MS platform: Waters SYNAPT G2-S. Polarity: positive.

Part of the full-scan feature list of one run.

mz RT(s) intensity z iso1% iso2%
810.529 699 7.6e3 - - -
693.469 699 7.3e3 - - -
772.327 699 6.7e3 - - -
761.710 699 6.7e3 - - -
723.284 699 5.6e3 - - -
748.089 699 5.4e3 - - -
755.499 706 1.3e4 - - -
754.508 706 9.8e3 - - -
746.900 706 7.9e3 - - -
767.312 706 7.4e3 - - -
762.512 706 7.2e3 - - -
844.558 706 6.5e3 - - -
784.923 706 6.4e3 - - -
784.725 706 6.3e3 - - -
739.502 706 5.4e3 - - -
849.558 714 1.6e4 - - -
742.494 714 1.2e4 - - -
732.492 714 1.1e4 - - -
837.558 714 9.9e3 - - -
757.514 714 9.1e3 - - -
828.540 714 8.3e3 - - -
748.511 714 7.5e3 - - -
757.490 714 6.6e3 - - -
718.974 714 5.9e3 - - -
771.517 714 5.7e3 - - -
810.599 720 9.2e4 - - -
832.578 720 2.1e4 - - -
760.584 728 1.8e5 1 43 -
798.539 728 4.6e4 1 44 20
751.503 728 3.6e3 - - -
834.555 736 3.5e3 - - -
758.514 736 3.2e3 - - -
818.544 736 2.5e3 - - -
786.599 742 1.5e5 1 45 11
824.555 742 4.3e4 1 51 -
808.581 742 3.4e4 - - -
170.097 742 3.3e3 - - -
773.500 742 2.2e3 - - -
236.168 750 3.0e3 - - -
229.141 757 2.9e3 - - -
103.956 765 5.7e3 - - -
818.510 765 4.8e3 - - -
144.983 765 3.2e3 - - -
800.520 765 2.1e3 - - -
217.105 765 1.6e3 - - -
780.551 771 1.9e4 1 50 -
756.552 771 1.2e4 - - -
764.519 771 9.2e3 - - -
146.981 771 1.5e3 - - -
806.567 779 1.6e5 1 46 -
844.524 779 5.5e4 1 48 -
828.550 779 4.0e4 1 49 -
813.617 779 3.7e3 1 44 -
832.582 787 1.3e4 1 40 -
143.959 787 2.8e3 - - -
105.954 787 2.7e3 - - -
139.988 801 2.6e4 - - -
100.957 801 1.4e4 - - -
141.984 801 9.5e3 - - -
124.965 801 9.2e3 - - -
141.959 808 6.4e3 - - -
113.964 816 1.4e4 - - -
137.988 816 1.3e4 - - -
142.967 816 3.2e3 - - -
126.972 823 5.0e3 - - -
190.933 823 2.2e3 - - -
236.939 823 1.6e3 - - -
158.962 823 1.6e3 - - -
112.956 823 1.5e3 - - -
101.940 823 1.2e3 - - -
275.889 823 9.2e2 - - -
217.860 823 8.2e2 - - -
191.940 823 7.5e2 - - -
307.859 823 7.5e2 - - -
453.785 823 5.9e2 - - -
218.867 823 5.7e2 - - -
411.756 823 5.6e2 - - -
167.917 823 5.5e2 - - -
172.863 823 5.4e2 - - -
135.992 823 4.9e2 - - -
114.964 823 4.1e2 - - -
261.909 823 3.7e2 - - -
139.964 823 3.6e2 - - -
408.787 823 3.0e2 - - -
213.888 823 2.8e2 - - -
280.868 823 2.3e2 - - -
130.967 830 1.3e3 - - -
181.933 830 8.0e2 - - -
219.897 830 4.8e2 - - -
100.933 830 4.8e2 - - -
112.977 830 2.1e2 - - -
196.907 830 2.1e2 - - -
209.940 837 6.7e2 - - -
108.961 837 1.8e2 - - -
197.909 845 2.4e2 - - -
